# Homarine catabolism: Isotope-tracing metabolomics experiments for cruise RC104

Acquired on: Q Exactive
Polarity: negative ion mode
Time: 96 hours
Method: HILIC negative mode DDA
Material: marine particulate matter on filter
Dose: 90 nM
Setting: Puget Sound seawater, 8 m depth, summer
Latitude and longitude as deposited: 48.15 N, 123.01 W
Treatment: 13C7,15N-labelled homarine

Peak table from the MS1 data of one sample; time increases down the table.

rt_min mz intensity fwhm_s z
12.48 176.9922 1.9e4 10 -
12.50 503.1611 9.3e4 36 -
12.50 212.8741 4.6e4 32 -
12.50 168.0421 3.2e4 27 -
12.50 174.0873 2.9e4 14 -
12.50 520.1592 2.5e4 18 -
12.50 293.1756 1.9e4 152 -
12.50 302.0274 1.8e4 5 -
12.50 218.0348 1.8e4 26 -
12.50 127.8960 1.5e4 47 -
12.52 181.0132 3.2e4 35 -
12.52 340.1004 2.2e4 25 -
12.52 212.1227 2.1e4 66 -
12.52 175.9938 1.6e4 14 -
12.52 174.0398 1.4e4 11 -
12.54 681.2086 6.2e4 21 -
12.54 154.0109 2.2e4 5 -
12.54 215.9929 2.0e4 133 -
12.57 96.9759 5.6e4 5 -
12.57 190.9177 2.3e4 29 -
12.57 95.9604 2.3e4 28 -
12.59 214.0806 1.1e5 16 -
12.59 131.0337 7.7e4 28 -
12.59 68.0128 4.6e4 19 -
12.59 133.0323 3.7e4 8 -
12.59 66.0084 1.7e4 8 -
12.59 256.0671 1.7e4 14 -
12.59 429.1243 1.6e4 13 -
12.61 114.0183 3.3e4 38 -
12.61 229.0477 2.7e4 17 -
12.61 96.0077 1.9e4 9 -
12.63 96.9759 6.6e4 8 -
12.63 129.0180 4.4e4 43 -
12.63 233.0512 3.6e4 14 -
12.63 231.0449 2.0e4 8 -
12.63 160.9482 1.4e4 30 -
12.65 211.2790 4.5e4 14 -
12.65 136.8618 2.9e4 6 -
12.65 843.2608 2.4e4 19 -
12.65 122.9840 2.3e4 14 -
